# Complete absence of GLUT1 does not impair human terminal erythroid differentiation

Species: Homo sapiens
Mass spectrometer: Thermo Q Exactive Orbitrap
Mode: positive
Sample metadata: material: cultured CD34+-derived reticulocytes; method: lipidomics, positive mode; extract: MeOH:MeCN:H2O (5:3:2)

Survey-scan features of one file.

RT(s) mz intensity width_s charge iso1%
72 419.315 2.0e4 10 - -
74 262.253 1.3e5 13 1 19
74 254.248 7.8e4 5 - -
74 279.280 6.4e4 5 - -
74 400.222 5.7e4 12 - -
74 360.230 4.1e4 12 - -
74 1116.242 3.2e4 91 - -
74 139.018 1.8e4 39 - -
74 987.234 1.6e4 29 - -
75 335.125 1.0e5 37 1 21
75 509.327 7.0e4 7 - -
75 221.154 6.5e4 7 - -
75 351.099 6.2e4 66 - -
75 200.004 2.8e4 68 - -
76 448.363 1.3e5 5 - -
76 366.240 4.1e4 10 - -
76 174.031 2.4e4 43 - -
77 267.172 1.4e5 7 - -
77 268.263 1.3e5 4 - -
77 223.097 6.1e4 7 - -
77 265.143 6.0e4 27 - -
77 190.012 5.4e4 47 - -
77 288.253 4.6e4 78 - -
77 219.211 4.1e4 8 - -
77 210.084 3.8e4 16 - -
77 250.061 3.4e4 48 - -
79 297.170 1.4e5 4 - -
79 632.171 1.3e5 35 - -
79 361.274 1.1e5 5 - -
79 290.269 5.6e4 83 - -
79 161.066 4.6e4 115 - -
79 249.063 4.2e4 50 - -
79 462.293 3.0e4 8 - -
79 255.159 1.7e4 8 - -
79 263.146 1.6e4 10 - -
79 165.091 1.5e4 12 - -
80 550.278 6.3e4 14 - -
80 417.261 6.0e4 5 - -
80 175.985 3.6e4 87 - -
80 478.281 1.9e4 23 - -
81 398.326 1.0e5 5 - -
81 373.234 6.1e4 7 - -
81 782.552 6.1e4 8 1 53
81 233.034 2.3e4 39 - -
81 258.002 2.1e4 46 - -
81 487.188 1.5e4 14 - -
83 399.250 1.0e5 8 - -
83 313.235 9.5e4 8 - -
83 248.065 8.6e4 47 - -
83 504.348 4.1e4 18 - -
83 158.049 3.0e4 78 - -
83 201.063 3.0e4 85 - -
83 1055.297 1.9e4 38 - -
83 341.175 1.6e4 16 - -
84 269.211 6.1e4 82 - -
84 810.554 6.1e4 5 - -
84 231.039 6.0e4 50 - -
84 280.263 5.2e4 9 - -
84 633.174 5.0e4 34 - -
84 265.180 3.6e4 94 - -
84 217.026 2.8e4 70 - -
84 191.010 2.1e4 17 - -
84 507.286 2.1e4 12 - -
84 776.230 1.9e4 53 - -
84 169.122 1.7e4 36 - -
84 676.234 1.5e4 13 - -
85 242.248 1.4e5 7 - -
85 616.176 1.3e5 68 1 46
85 766.531 7.6e4 5 - -
85 386.326 7.0e4 7 - -
85 846.548 5.0e4 10 1 49
85 143.154 4.7e4 55 - -
85 260.081 3.4e4 83 - -
85 298.274 3.4e4 10 - -
85 239.200 1.9e4 56 - -
85 1056.287 1.9e4 7 - -
85 262.150 1.8e4 30 - -
85 227.211 1.8e4 24 - -
85 211.169 1.6e4 38 - -
85 202.129 1.5e4 38 - -
87 523.342 1.0e5 4 - -
87 722.504 1.0e5 5 - -
87 558.379 5.5e4 17 - -
87 467.279 5.3e4 5 - -
87 201.002 3.7e4 82 - -
87 314.147 2.3e4 34 - -
87 219.174 2.0e4 22 - -
87 253.180 1.8e4 39 - -
88 341.305 1.4e5 12 1 23
88 678.478 9.4e4 5 - -
88 418.211 9.3e4 8 - -
88 247.242 8.2e4 9 - -
88 494.324 7.7e4 9 - -
88 424.219 7.6e4 8 - -
88 668.074 7.5e4 5 - -
88 321.240 7.3e4 14 - -
88 316.285 5.3e4 8 - -
88 253.253 5.3e4 9 - -
88 263.237 5.2e4 14 - -
88 440.193 4.4e4 8 - -
88 245.141 3.3e4 89 - -
88 337.213 3.0e4 14 - -
88 127.123 2.9e4 47 - -
88 260.057 2.4e4 44 - -
88 175.001 2.1e4 52 - -
88 182.022 2.0e4 46 - -
89 249.205 1.2e5 59 - -
89 634.452 1.1e5 5 - -
89 387.289 7.9e4 8 - -
89 281.247 7.2e4 13 - -
89 228.220 4.0e4 47 - -
89 177.043 3.8e4 128 - -
89 210.197 2.4e4 35 - -
89 199.180 2.2e4 63 - -
89 225.148 2.2e4 13 - -
89 183.138 2.1e4 21 - -
91 355.303 1.2e5 8 1 23
91 590.426 9.7e4 7 - -
91 475.303 9.6e4 5 - -
91 272.258 6.3e4 17 - -
91 574.316 5.7e4 14 - -
91 639.393 4.2e4 7 - -
91 430.258 2.5e4 31 - -
91 413.231 2.5e4 24 - -
91 156.102 2.2e4 53 - -
91 445.120 2.1e4 61 - -
92 546.400 8.4e4 7 - -
92 559.303 5.8e4 5 - -
92 642.342 5.6e4 17 1 45
92 638.388 4.5e4 12 - -
92 245.226 2.2e4 13 - -
92 229.144 1.9e4 30 - -
92 660.353 1.9e4 25 - -
93 502.373 7.4e4 7 - -
93 246.137 4.3e4 109 - -
93 318.300 3.8e4 26 - -
93 176.139 3.7e4 70 - -
93 199.075 2.6e4 74 - -
93 263.134 2.6e4 76 - -
93 198.197 2.3e4 22 - -
93 181.065 2.3e4 50 - -
93 197.154 2.3e4 60 - -
93 174.112 2.2e4 10 - -
93 241.122 1.9e4 17 - -
93 170.165 1.7e4 14 - -
94 1051.714 1.1e5 9 1 65
94 389.305 7.2e4 5 - -
94 458.347 5.3e4 8 - -
94 578.309 4.6e4 10 - -
94 369.125 4.1e4 25 - -
94 199.169 3.9e4 89 - -
94 403.230 3.8e4 8 - -
94 490.316 3.4e4 22 - -
94 240.269 3.1e4 5 - -
94 158.118 2.7e4 119 - -
94 241.180 2.2e4 57 - -
94 251.185 2.2e4 24 - -
94 197.129 1.9e4 20 - -
96 316.321 1.5e5 10 - -
96 524.275 1.2e5 5 - -
96 466.329 9.8e4 7 - -
96 655.316 7.5e4 5 - -
96 511.303 6.8e4 5 - -
96 644.494 5.6e4 10 - -
96 404.254 4.7e4 7 - -
96 406.271 4.1e4 9 - -
96 674.218 2.8e4 17 - -
96 159.970 2.1e4 13 - -
96 255.159 1.8e4 14 - -
96 267.159 1.8e4 21 - -
97 556.442 8.2e4 13 - -
97 561.319 6.9e4 8 - -
97 600.468 6.2e4 10 - -
97 570.355 4.0e4 9 - -
97 283.226 3.8e4 30 - -
97 255.195 2.4e4 53 - -
98 300.290 1.4e5 7 - -
98 548.317 1.4e5 4 - -
98 394.271 5.4e4 13 - -
98 668.376 5.1e4 8 - -
98 702.399 4.1e4 24 1 63
98 239.128 2.0e4 10 - -
100 512.416 1.2e5 12 1 28
100 211.133 3.0e4 85 - -
100 185.117 2.5e4 60 - -
100 185.086 2.0e4 13 - -
101 313.273 1.4e5 9 - -
101 415.320 6.5e4 7 - -
101 662.366 6.0e4 7 - -
101 600.364 3.5e4 16 - -
101 408.362 3.4e4 17 - -
101 828.536 2.6e4 7 - -
102 424.363 1.4e5 9 1 31
102 608.356 1.2e5 5 - -
102 402.357 8.1e4 7 - -
102 666.361 6.5e4 5 - -
102 702.536 4.3e4 9 - -
102 615.487 3.4e4 9 - -
102 530.314 3.1e4 8 - -
102 445.291 3.0e4 10 - -
102 831.556 2.8e4 14 - -
102 265.216 2.5e4 48 - -
102 197.117 2.2e4 60 - -
102 268.104 2.0e4 10 - -
104 750.525 1.3e5 4 1 46
104 375.766 1.2e5 5 - -
104 408.287 8.2e4 22 - -
104 658.509 6.3e4 12 - -
104 363.310 6.1e4 5 - -
104 380.337 5.2e4 12 - -
104 241.122 2.3e4 9 - -
105 504.308 1.1e5 9 1 38
105 474.272 9.2e4 8 - -
105 285.242 4.1e4 47 - -
105 158.154 2.2e4 69 - -
105 267.232 2.1e4 55 - -
106 570.457 1.2e5 12 1 38
106 339.289 1.2e5 7 - -
106 620.392 1.1e5 10 1 38
106 614.483 9.4e4 12 - -
106 638.366 9.3e4 9 - -
106 692.447 5.5e4 9 - -
106 463.317 4.5e4 23 - -
106 620.428 4.0e4 13 - -
106 567.346 3.9e4 9 - -
106 286.310 3.4e4 8 - -
106 745.462 3.1e4 9 - -
106 265.253 3.0e4 31 - -
106 381.337 2.3e4 8 - -
108 690.432 1.1e5 5 - -
108 346.331 8.6e4 5 - -
108 650.366 7.9e4 5 - -
108 592.361 7.4e4 7 - -
108 636.387 7.0e4 10 - -
108 311.104 5.4e4 8 - -
108 634.371 5.1e4 8 - -
108 421.224 4.4e4 13 - -
108 184.189 2.9e4 56 - -
109 367.336 1.3e5 4 - -
109 720.407 7.2e4 12 - -
109 249.185 5.8e4 22 - -
109 564.329 5.1e4 9 - -
109 459.307 3.4e4 21 - -
110 303.232 1.2e5 5 - -
110 341.109 1.1e5 7 - -
110 508.304 1.0e5 7 - -
110 583.377 9.2e4 5 2 84
110 336.326 8.8e4 8 - -
110 634.408 7.4e4 5 - -
110 569.395 7.2e4 7 - -
110 1165.746 5.3e4 5 - -
110 665.385 3.1e4 5 - -
110 503.334 2.8e4 10 - -
110 630.194 2.0e4 5 - -
111 548.371 1.2e5 5 - -
111 394.353 1.0e5 12 - -
111 704.443 6.8e4 5 - -
111 522.318 6.4e4 7 - -
111 618.376 5.8e4 8 - -
111 352.321 5.4e4 8 - -
111 221.117 4.4e4 25 - -
111 134.118 3.4e4 141 - -
111 204.114 2.9e4 72 - -
111 415.281 2.6e4 10 - -
111 139.075 2.5e4 67 - -
111 399.308 2.1e4 5 - -
113 410.374 8.8e4 5 - -
113 421.271 8.6e4 9 - -
113 562.835 7.8e4 5 - -
113 672.525 6.0e4 5 - -
113 604.361 5.0e4 7 - -
113 648.422 4.8e4 23 - -
113 237.221 2.8e4 10 - -
113 283.175 2.1e4 25 - -
114 491.293 1.4e5 9 - -
114 609.395 7.5e4 16 - -
114 468.309 7.4e4 5 - -
114 628.499 6.4e4 9 - -
114 377.325 4.6e4 22 - -
114 498.438 3.9e4 5 - -
114 674.402 2.4e4 8 - -
115 494.361 1.3e5 5 - -
115 584.473 1.0e5 8 1 34
115 662.438 1.0e5 10 1 35
115 420.332 9.0e4 10 - -
115 775.498 9.0e4 5 1 44
115 606.377 8.4e4 7 - -
115 506.324 7.5e4 5 - -
115 692.412 6.0e4 10 - -
115 730.466 5.7e4 5 - -
115 536.371 5.3e4 6 - -
115 461.358 4.3e4 14 - -
115 171.138 4.2e4 65 - -
115 550.351 4.0e4 5 - -
115 333.300 2.6e4 7 - -
117 399.325 1.2e5 6 - -
117 736.476 5.3e4 5 - -
117 704.411 3.9e4 7 - -
118 778.558 1.4e5 5 - -
118 634.444 9.3e4 8 - -
118 630.376 4.4e4 5 - -
118 263.237 2.9e4 5 - -
119 312.362 8.3e4 6 - -
119 636.459 8.0e4 12 - -
119 397.310 7.0e4 6 - -
119 676.418 5.3e4 8 - -
119 804.537 4.4e4 25 - -
119 183.078 3.3e4 144 - -
119 862.542 3.2e4 9 - -
119 355.286 2.5e4 25 - -
121 506.360 1.3e5 5 - -
121 636.423 1.2e5 16 - -
121 590.382 1.1e5 6 - -
121 430.389 1.1e5 5 - -
121 672.420 8.6e4 12 - -
121 439.341 8.0e4 8 - -
121 353.341 6.3e4 10 - -
121 295.227 5.6e4 10 - -
121 878.538 4.9e4 10 - -
121 493.362 4.3e4 10 - -
121 473.322 3.7e4 5 - -
121 981.278 3.7e4 125 - -
121 173.128 3.7e4 142 - -
121 200.096 3.2e4 59 - -
121 985.234 3.1e4 90 - -
121 218.070 2.8e4 79 - -
121 185.117 2.7e4 25 - -
121 1178.207 2.4e4 12 - -
122 408.368 1.3e5 8 - -
122 848.563 1.2e5 8 1 47
122 876.522 1.1e5 6 1 45
122 391.341 7.5e4 5 - -
122 316.320 7.2e4 5 - -
122 501.332 6.7e4 5 - -
122 593.401 6.2e4 5 - -
122 297.290 5.1e4 5 - -
122 806.515 4.7e4 10 - -
122 297.279 3.5e4 22 - -
122 220.028 2.8e4 83 - -
122 227.164 2.6e4 22 - -
123 219.174 1.5e5 5 - -
123 639.426 1.4e5 5 - -
123 163.111 1.4e5 5 - -
123 846.549 7.4e4 14 1 47
123 718.466 6.1e4 5 - -
123 804.501 5.9e4 12 - -
123 1117.243 3.6e4 107 - -
123 700.454 2.9e4 9 - -
123 170.165 2.8e4 27 - -
123 401.265 2.7e4 10 - -
124 376.318 1.4e5 6 - -
124 385.379 8.1e4 6 - -
124 541.351 7.9e4 6 - -
124 319.300 6.0e4 5 - -
124 212.201 4.6e4 5 - -
124 606.413 3.3e4 10 - -
126 313.274 1.4e5 8 - -
126 567.345 6.3e4 8 - -
126 216.028 4.7e4 115 - -
126 435.270 4.5e4 12 - -
126 318.190 4.5e4 10 - -
126 335.125 4.1e4 20 - -
127 747.534 8.1e4 5 - -
127 258.063 3.0e4 21 - -
128 860.528 1.3e5 13 1 45
128 717.554 9.4e4 5 - -
128 349.237 5.0e4 8 - -
128 158.012 2.4e4 5 - -
128 184.170 2.3e4 26 - -
130 715.538 1.3e5 5 1 44
130 858.513 1.0e5 5 - -
130 580.397 8.1e4 7 - -
131 920.622 4.4e4 7 - -
131 539.479 3.7e4 7 - -
131 890.574 3.3e4 21 - -
131 372.347 2.4e4 5 - -
132 445.120 1.2e5 8 - -
132 788.506 1.1e5 9 1 42
132 892.590 8.7e4 12 1 57
132 776.543 8.5e4 10 1 41
132 828.538 7.0e4 9 - -
132 790.522 4.3e4 7 - -
132 704.485 4.0e4 5 - -
132 888.559 3.5e4 10 - -
132 812.506 3.1e4 10 - -
132 325.310 2.6e4 12 - -
132 381.315 2.5e4 9 - -
132 146.118 2.4e4 14 - -
132 260.081 2.2e4 13 - -
132 258.279 1.9e4 7 - -
134 706.501 9.0e4 7 - -
134 874.580 8.5e4 21 1 56
134 844.565 7.7e4 5 - -
134 786.528 7.7e4 8 - -
134 459.268 6.5e4 8 - -
134 872.564 5.5e4 31 1 50
134 517.316 5.2e4 12 - -
134 900.594 3.6e4 14 - -
134 854.554 3.5e4 12 - -
134 886.544 2.8e4 7 - -
